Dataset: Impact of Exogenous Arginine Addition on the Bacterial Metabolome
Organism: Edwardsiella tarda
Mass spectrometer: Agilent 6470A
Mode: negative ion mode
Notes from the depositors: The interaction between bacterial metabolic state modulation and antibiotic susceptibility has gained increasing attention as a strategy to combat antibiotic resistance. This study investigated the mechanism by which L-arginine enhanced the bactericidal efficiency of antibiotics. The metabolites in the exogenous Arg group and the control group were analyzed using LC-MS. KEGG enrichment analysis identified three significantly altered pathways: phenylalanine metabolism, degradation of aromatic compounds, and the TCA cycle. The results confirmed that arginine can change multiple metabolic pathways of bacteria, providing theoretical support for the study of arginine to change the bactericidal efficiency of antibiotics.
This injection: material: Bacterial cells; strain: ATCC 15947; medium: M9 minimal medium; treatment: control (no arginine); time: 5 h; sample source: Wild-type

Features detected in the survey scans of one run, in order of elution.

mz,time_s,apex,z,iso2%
110.9838,530,7.6e5,-,-
882.4216,531,1.3e6,-,-
273.2065,531,7.3e5,-,-
100.9245,531,6.0e5,-,-
1017.3957,531,5.6e5,-,-
396.0795,531,3.9e6,1,-
1022.5593,531,3.1e6,1,17
463.2222,531,2.8e6,-,-
227.2115,531,2.2e6,-,-
815.4361,531,1.4e6,-,-
552.2945,531,8.5e5,-,-
450.0885,531,8.1e5,-,-
803.1453,531,6.4e5,-,-
155.0337,531,5.9e5,-,-
294.9524,531,5.8e5,-,-
394.2094,531,5.8e5,-,-
577.3246,532,3.2e6,1,-
580.2870,532,2.7e6,-,-
525.1767,532,1.8e6,-,-
595.2998,532,1.3e6,-,-
512.7890,532,1.2e6,-,-
423.2142,532,1.1e6,-,-
626.0479,532,8.2e5,-,-
134.9204,532,7.4e5,-,-
115.8965,532,6.4e5,-,-
144.9221,532,3.1e6,-,-
395.0622,532,2.2e6,-,-
395.7351,532,2.0e6,-,-
593.1639,532,1.6e6,-,-
1044.5421,532,1.5e6,-,-
394.6988,532,1.4e6,-,-
949.4070,532,1.3e6,-,-
735.1590,532,9.4e5,-,-
558.2811,532,3.3e6,-,-
441.2511,532,2.0e6,-,-
156.5827,532,1.6e6,-,-
668.1726,532,8.6e5,-,-
626.6310,532,7.6e5,-,-
156.5868,532,7.5e5,-,-
463.3966,532,7.5e5,-,-
